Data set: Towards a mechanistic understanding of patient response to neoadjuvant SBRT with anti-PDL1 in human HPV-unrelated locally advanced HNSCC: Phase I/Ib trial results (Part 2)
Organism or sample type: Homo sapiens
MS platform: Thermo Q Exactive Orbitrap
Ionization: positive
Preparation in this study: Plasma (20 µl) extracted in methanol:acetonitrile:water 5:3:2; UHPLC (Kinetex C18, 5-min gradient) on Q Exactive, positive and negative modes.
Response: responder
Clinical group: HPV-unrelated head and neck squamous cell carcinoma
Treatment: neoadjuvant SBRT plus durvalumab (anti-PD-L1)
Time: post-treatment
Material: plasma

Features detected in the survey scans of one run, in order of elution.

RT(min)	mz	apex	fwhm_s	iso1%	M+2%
2.24	144.941	1.9e4	3	-	-
2.24	467.203	1.6e5	2	-	-
2.24	132.003	1.8e4	13	-	-
2.24	79.990	1.7e4	2	-	-
2.24	84.057	1.4e4	6	-	-
2.24	846.502	1.3e4	4	-	-
2.24	354.284	8.7e3	2	-	-
2.24	803.538	8.5e3	3	-	-
2.24	210.127	7.1e3	3	-	-
2.24	103.131	6.3e3	7	-	-
2.25	186.008	9.4e3	12	-	-
2.25	327.214	7.8e3	10	-	-
2.25	65.019	5.7e3	4	-	-
2.26	145.020	1.7e4	4	-	-
2.26	794.569	6.9e3	3	-	-
2.26	773.587	5.0e3	3	-	-
2.26	171.943	3.4e4	14	-	-
2.26	253.227	2.2e4	3	-	-
2.26	830.564	7.1e3	17	-	-
2.26	756.551	7.0e3	3	-	-
2.27	131.956	1.0e4	9	-	-
2.27	104.952	8.2e3	14	-	-
2.28	81.045	9.0e4	2	-	-
2.28	113.071	6.1e4	2	-	-
2.28	267.172	2.2e4	2	-	-
2.28	144.931	1.4e4	11	-	-
2.28	90.977	3.9e4	8	-	-
2.28	129.958	2.3e4	7	-	-
2.28	430.379	2.0e4	4	-	-
2.28	148.981	1.5e4	4	-	-
2.28	145.127	1.4e4	8	-	-
2.28	145.023	1.3e4	11	-	-
2.28	145.040	1.3e4	5	-	-
2.28	369.383	8.0e3	4	-	-
2.28	147.127	7.8e3	2	-	-
2.28	144.922	7.6e3	4	-	-
2.29	144.934	1.7e4	9	-	-
2.29	141.984	5.0e3	2	-	-
2.30	173.941	1.7e4	14	-	-
2.30	145.027	9.9e3	2	-	-
2.30	632.363	2.6e5	2	38	-
2.30	660.395	6.0e4	1	31	-
2.30	653.293	5.0e4	1	-	-
2.30	615.336	4.0e4	2	-	-
2.31	81.045	1.1e5	2	-	-
2.31	113.071	1.1e5	2	-	-
2.31	95.060	2.4e4	2	-	-
2.31	526.292	1.2e4	4	-	-
2.31	125.071	7.8e3	4	-	-
2.31	221.870	7.1e3	10	-	-
2.31	465.245	5.3e3	3	-	-
2.34	144.942	1.1e4	3	-	-
2.34	145.034	9.1e3	7	-	-
2.34	835.602	7.6e3	20	-	-
2.34	548.274	4.5e3	2	-	-
2.34	803.538	5.2e3	6	-	-
2.36	217.104	1.2e4	6	-	-
2.36	219.872	7.0e3	3	-	-
2.36	144.934	1.4e4	8	-	-
2.36	732.609	1.1e4	7	-	-
2.36	821.494	1.0e4	5	-	-
2.36	148.981	1.0e4	3	-	-
2.36	136.112	9.7e3	8	-	-
2.36	795.573	9.0e3	4	-	-
2.36	829.553	8.7e3	5	-	-
2.36	145.040	8.5e3	3	-	-
2.36	838.509	5.9e3	6	-	-
2.36	158.964	5.7e3	13	-	-
2.36	111.091	4.8e3	6	-	-
2.36	787.665	4.8e3	5	-	-
2.36	132.055	4.5e3	5	-	-
2.37	81.045	9.0e4	2	-	-
2.37	113.071	7.1e4	2	-	-
2.38	795.608	1.1e4	4	-	-
2.38	770.565	6.9e3	4	-	-
2.38	107.967	6.3e3	2	-	-
2.38	744.553	5.6e3	8	-	-
2.38	833.648	5.2e3	3	-	-
2.38	764.522	4.0e3	4	-	-
2.39	524.274	1.1e4	2	-	-
2.40	502.292	3.8e4	2	30	-
2.40	104.107	1.9e4	3	-	-
2.40	136.087	1.9e4	4	-	-
2.40	759.635	1.1e4	2	-	-
2.40	144.838	9.3e3	6	-	-
2.40	65.019	7.5e3	2	-	-
2.40	145.127	7.1e3	9	-	-
2.40	118.122	6.5e3	4	-	-
2.40	844.489	6.0e3	5	-	-
2.40	794.060	5.9e3	3	-	-
2.41	660.394	3.2e5	2	35	-
2.41	681.324	5.8e4	2	-	-
2.41	643.368	5.3e4	1	-	-
2.42	106.039	3.7e3	6	-	-
2.43	112.020	3.1e3	3	-	-
2.44	327.250	1.0e4	2	-	-
2.44	783.067	5.8e3	4	-	-
2.44	145.021	4.9e3	5	-	-
2.44	145.031	4.6e3	7	-	-
2.46	299.258	4.3e3	5	-	-
2.47	851.438	6.9e4	1	-	-
2.47	846.483	3.5e4	1	-	-
2.47	493.276	1.7e4	3	-	-
2.47	488.321	1.0e4	2	-	-
2.47	829.554	6.3e3	12	-	-
2.47	525.373	5.9e3	12	-	-
2.47	839.512	4.2e3	12	-	-
2.47	770.061	3.5e3	2	-	-
2.47	542.323	1.0e4	5	46	-
2.47	836.614	9.6e3	11	-	-
2.47	312.325	4.9e3	3	-	-
2.47	209.013	4.8e3	16	-	-
2.47	733.614	3.4e3	2	-	-
2.47	119.089	2.9e3	12	-	-
2.47	106.000	2.6e3	6	-	-
2.47	836.667	2.5e3	3	-	-
2.47	564.305	2.5e3	5	-	-
2.47	221.870	2.3e3	5	-	-
2.47	723.540	2.1e3	3	-	-
2.48	81.045	1.0e5	2	-	-
2.48	113.071	7.5e4	2	-	-
2.48	110.071	7.9e3	5	-	-
2.48	82.065	5.8e3	25	-	-
2.48	109.076	4.8e3	8	-	-
2.48	84.044	4.2e3	3	-	-
2.48	375.250	3.4e3	3	-	-
2.49	132.035	5.4e3	7	-	-
2.49	281.258	3.2e3	10	-	-
2.49	145.033	3.1e3	11	-	-
2.49	663.452	2.4e3	4	-	-
2.49	112.020	2.2e3	3	-	-
2.50	478.292	1.9e4	7	-	-
2.50	726.560	6.6e3	13	-	-
2.50	617.179	4.5e3	7	-	-
2.50	140.904	4.4e3	8	-	-
2.50	90.507	3.9e3	11	-	-
2.50	820.581	3.5e3	24	-	-
2.50	144.924	3.1e3	4	-	-
2.51	524.370	2.2e4	12	-	-
2.51	103.131	6.7e3	10	-	-
2.51	546.352	5.4e3	10	-	-
2.51	500.274	4.7e3	5	-	-
2.51	256.299	3.2e3	10	-	-
2.51	228.232	2.8e3	6	-	-
2.51	819.570	2.4e3	6	-	-
2.51	90.091	1.8e3	15	-	-
2.51	679.365	3.4e3	3	-	-
2.51	158.986	3.2e3	11	-	-
2.51	522.354	2.9e3	7	-	-
2.51	407.747	2.7e3	8	-	-
2.51	131.956	2.5e3	6	-	-
2.51	282.168	2.3e3	6	-	-
2.52	84.081	1.8e5	44	-	-
2.52	80.948	8.8e4	28	-	-
2.52	81.045	7.1e4	2	-	-
2.52	140.082	4.4e4	2	-	-
2.52	104.107	1.7e4	4	-	-
2.52	122.924	6.5e3	2	-	-
2.52	106.950	5.7e3	3	-	-
2.52	816.587	4.4e3	27	-	-
2.52	112.896	4.3e3	2	-	-
2.52	803.538	3.7e3	6	-	-
2.52	144.936	2.9e3	5	-	-
2.52	112.519	2.9e3	7	-	-
2.52	248.169	2.2e3	4	-	-
2.52	85.067	2.0e3	12	-	-
2.52	258.979	1.9e3	7	-	-
2.53	144.838	3.5e3	4	-	-
2.53	248.056	3.3e3	8	-	-
2.53	333.334	2.6e3	6	-	-
2.53	305.303	2.4e3	12	-	-
2.53	89.115	1.8e3	8	-	-
2.53	120.102	1.4e3	4	-	-
2.54	782.568	2.5e5	29	48	-
2.54	810.600	8.1e4	27	-	-
2.54	812.614	3.0e4	27	-	-
2.54	637.304	2.2e4	2	-	-
2.54	676.546	1.1e4	26	-	-
2.54	689.558	6.5e3	8	39	-
2.54	697.524	6.4e3	13	54	-
2.54	862.509	5.3e3	16	-	-
2.54	746.603	4.4e3	9	-	-
2.54	750.542	4.3e3	13	-	-
2.54	766.572	4.1e3	25	-	-
2.54	733.614	3.9e3	7	-	-
2.54	840.522	3.7e3	3	-	-
2.54	745.556	3.7e3	12	-	-
2.54	820.525	3.5e3	24	-	-
2.54	727.566	3.3e3	4	-	-
2.54	864.517	3.2e3	10	-	-
2.54	497.342	3.2e3	4	-	-
2.54	822.498	2.9e3	4	-	-
2.54	285.334	2.8e3	7	-	-
2.54	182.022	2.7e3	11	-	-
2.54	254.247	2.5e3	6	-	-
2.54	706.588	2.3e3	9	-	-
2.54	775.601	2.2e3	6	-	-
2.55	131.533	4.7e4	58	-	-
2.55	133.530	3.7e3	5	-	-
2.55	834.652	3.1e3	8	-	-
2.56	102.091	4.6e4	20	-	-
2.56	132.531	1.7e4	36	-	-
2.56	74.060	1.6e4	15	-	-
2.56	84.057	1.6e4	10	-	-
2.56	129.958	5.0e3	7	-	-
2.56	91.006	3.8e3	9	-	-
2.56	184.170	3.5e3	14	-	-
2.56	128.107	3.4e3	11	-	-
2.56	148.935	2.6e3	14	-	-
2.57	813.621	1.3e4	30	43	-
2.57	802.534	9.1e3	10	-	-
2.57	730.593	6.3e3	12	-	-
2.57	784.076	5.6e3	3	-	-
2.57	468.308	4.6e3	4	-	-
2.57	240.232	4.3e3	4	-	-
2.57	794.060	4.1e3	23	-	-
2.57	528.308	4.0e3	4	-	-
2.57	112.020	3.7e3	5	-	-
2.57	798.538	3.5e3	14	-	-
2.57	821.493	3.3e3	8	-	-
2.57	250.177	2.7e3	7	-	-
2.57	145.023	2.7e3	10	-	-
2.57	766.535	2.5e3	5	-	-
2.57	807.068	2.5e3	4	-	-
2.57	116.082	2.4e3	6	-	-
2.57	200.070	2.3e3	6	-	-
2.57	91.504	2.2e3	11	-	-
2.57	764.521	1.9e3	8	-	-
2.57	811.604	3.9e4	29	-	-
2.57	215.983	1.6e4	40	-	-
2.57	757.621	6.2e3	7	-	-
2.57	833.650	4.5e3	13	-	-
2.57	793.052	3.4e3	14	-	-
2.57	716.522	2.5e3	11	-	-
2.57	225.195	2.0e3	6	-	-
2.57	772.616	1.9e3	8	-	-
2.58	675.543	2.5e4	13	-	-
2.58	183.010	8.7e3	45	-	-
2.58	568.339	6.2e3	3	46	-
2.58	809.649	4.0e3	11	-	-
2.58	256.263	3.4e3	4	-	-
2.58	797.083	2.5e3	5	-	-
2.59	224.147	5.8e3	2	-	-
2.59	556.441	4.0e3	5	-	-
2.59	745.591	2.2e3	18	-	-
2.59	181.930	2.2e3	4	-	-
2.60	512.415	4.7e3	5	-	-
2.60	791.575	2.1e3	6	-	-
2.60	125.000	2.0e3	10	-	-
2.60	103.075	1.9e3	14	-	-
2.60	733.557	1.8e3	4	-	-
2.60	858.596	1.8e3	4	-	-
2.61	79.990	6.2e3	3	-	-
2.61	103.050	4.0e3	8	-	-
2.61	112.021	3.8e3	5	-	-
2.61	863.513	2.8e3	12	-	-
2.61	108.081	2.0e3	6	-	-
2.62	81.045	6.4e4	2	-	-
2.62	140.082	4.5e4	3	-	-
2.62	879.470	2.5e4	2	-	-
2.62	98.071	9.7e3	3	-	-
2.62	496.339	7.3e3	32	-	-
2.62	380.336	5.4e3	5	-	-
2.62	120.055	4.0e3	3	-	-
2.62	424.363	4.0e3	3	-	-
2.62	429.318	3.9e3	6	-	-
2.62	336.326	3.7e3	5	-	-
2.62	540.305	3.6e3	5	-	-
2.62	199.015	2.5e3	5	-	-
2.62	162.907	2.5e3	8	-	-
2.62	771.571	2.5e3	4	-	-
2.62	865.526	1.9e3	5	-	-
2.62	93.057	1.2e3	3	-	-
2.63	179.093	1.4e4	2	-	-
2.63	518.323	9.4e3	4	30	-
2.63	385.292	3.9e3	4	-	-
2.63	824.553	2.6e3	7	-	-
2.63	98.961	1.7e3	2	-	-
2.63	113.017	4.5e3	14	-	-
2.64	116.143	2.9e3	20	-	-
2.65	324.326	8.7e4	4	22	-
2.65	468.389	6.5e3	5	-	-
2.65	352.320	3.8e3	3	-	-
2.65	836.668	3.5e3	24	-	-
2.65	764.554	1.9e3	8	-	-
2.65	408.249	1.6e3	4	-	-
2.65	400.764	1.4e3	4	-	-
2.67	140.082	2.1e4	3	-	-
2.68	341.266	7.4e3	3	-	-
2.68	228.232	4.6e3	3	-	-
2.68	90.507	4.4e3	11	-	-
2.68	840.518	2.9e3	7	-	-
2.68	79.042	1.5e3	5	-	-
2.69	544.339	2.9e4	4	32	-
2.69	566.321	6.9e3	5	31	-
2.69	800.671	3.7e3	23	-	-
2.69	707.397	3.3e3	2	-	-
2.69	770.061	3.2e3	9	-	-
2.69	130.086	2.8e3	11	-	-
2.69	115.087	2.5e3	10	-	-
2.69	181.930	2.5e3	3	-	-
2.69	78.031	1.9e3	9	-	-
2.69	767.069	1.7e3	5	-	-
2.69	109.522	1.6e3	2	-	-
2.69	368.388	3.7e3	6	-	-
2.70	568.339	2.9e4	4	30	-
2.70	217.979	8.7e3	38	-	-
2.70	818.602	2.7e3	11	-	-
2.70	797.083	2.6e3	13	-	-
2.70	747.572	2.4e3	27	-	-
2.71	494.323	1.7e4	5	24	-
2.71	590.321	6.6e3	4	39	-
2.71	300.289	5.9e3	2	-	-
2.71	516.306	3.7e3	5	-	-
2.71	152.047	3.1e3	11	-	-
2.71	112.021	2.8e3	4	-	-
2.71	133.033	1.4e3	5	-	-
2.72	81.045	7.4e4	2	4	-
2.72	113.071	4.9e4	2	-	-
2.72	179.093	1.3e4	5	-	-
2.72	208.015	5.3e3	21	-	-
2.72	152.082	4.5e3	6	-	-
2.72	254.248	2.6e3	4	-	-
2.72	172.956	2.4e3	7	-	-
2.72	203.933	2.3e3	11	-	-
2.72	149.082	2.0e3	7	-	-
2.73	355.281	2.1e4	9	22	-
2.73	394.352	1.9e4	9	30	-
2.73	399.308	1.7e4	8	22	-
2.73	84.057	1.6e4	7	-	-
2.73	350.326	1.6e4	6	26	-
2.73	438.379	1.4e4	8	-	-
2.73	769.593	9.0e3	17	-	-
2.73	796.525	8.9e3	7	-	-
2.73	132.035	7.8e3	9	-	-
2.73	793.558	7.5e3	7	-	-
2.73	333.300	6.5e3	6	-	-
2.73	796.618	6.2e3	13	-	-
2.73	377.326	6.0e3	7	-	-
2.73	753.588	4.6e3	14	49	-
2.73	444.337	4.3e3	5	-	-
2.73	767.574	3.9e3	10	-	-
2.73	856.581	3.9e3	19	-	-
2.73	807.068	3.5e3	7	-	-
2.73	366.373	3.2e3	12	-	-
2.73	771.069	3.0e3	18	-	-
2.73	822.538	2.9e3	11	-	-
2.73	821.529	2.7e3	14	-	-
2.73	727.570	2.6e3	9	-	-
2.73	248.056	2.5e3	5	-	-
2.73	698.529	2.2e3	7	-	-
2.73	754.536	2.1e3	6	-	-
2.73	747.608	2.1e3	13	-	-
2.73	343.286	2.0e3	5	-	-
2.73	368.425	2.0e3	3	-	-
2.73	700.527	1.9e3	12	-	-
2.73	184.112	1.6e3	11	-	-
2.73	312.326	1.5e3	4	-	-
2.74	614.484	5.3e3	6	-	-
2.74	352.178	5.1e3	2	-	-
2.74	311.255	3.6e3	10	-	-
2.74	864.517	2.2e3	5	-	-
2.74	213.983	1.4e3	4	-	-
2.74	93.057	1.3e3	3	-	-
2.74	125.107	1.2e3	3	-	-
2.75	223.988	2.4e4	40	-	-
2.75	326.305	7.2e3	2	-	-
2.75	570.457	6.0e3	7	-	-
2.75	575.412	2.4e3	3	-	-
2.75	821.588	2.3e3	17	-	-
2.75	130.533	1.9e3	7	-	-
2.75	775.603	1.7e3	3	-	-
2.75	818.565	1.6e3	6	-	-
2.75	333.334	1.5e3	4	-	-
2.75	248.169	1.5e3	5	-	-
2.75	112.519	3.1e3	7	-	-
2.75	429.372	2.5e3	9	-	-
2.75	820.617	2.2e3	4	-	-
2.75	135.067	1.7e3	4	-	-
2.76	186.981	1.0e4	44	-	-
2.76	140.996	3.1e3	10	-	-
2.76	140.904	2.5e3	10	-	-
2.77	703.574	8.0e4	29	-	-
2.77	139.988	5.7e4	40	-	-
2.77	804.551	4.7e4	27	52	-
2.77	105.953	3.8e4	5	-	-
2.77	468.308	3.8e4	5	23	-
2.77	794.605	1.8e4	26	-	-
2.77	454.292	1.8e4	5	25	-
2.77	729.590	1.5e4	19	-	-
2.77	789.618	1.3e4	14	-	-
2.77	482.405	1.3e4	7	30	-
2.77	443.334	1.1e4	9	-	-
2.77	414.300	1.1e4	2	-	-
2.77	792.552	1.0e4	10	-	-
2.77	526.431	8.8e3	7	47	-
2.77	156.991	8.6e3	39	-	-
2.77	490.290	8.2e3	4	36	-
2.77	835.664	6.9e3	8	-	-
2.77	111.522	6.7e3	17	-	-
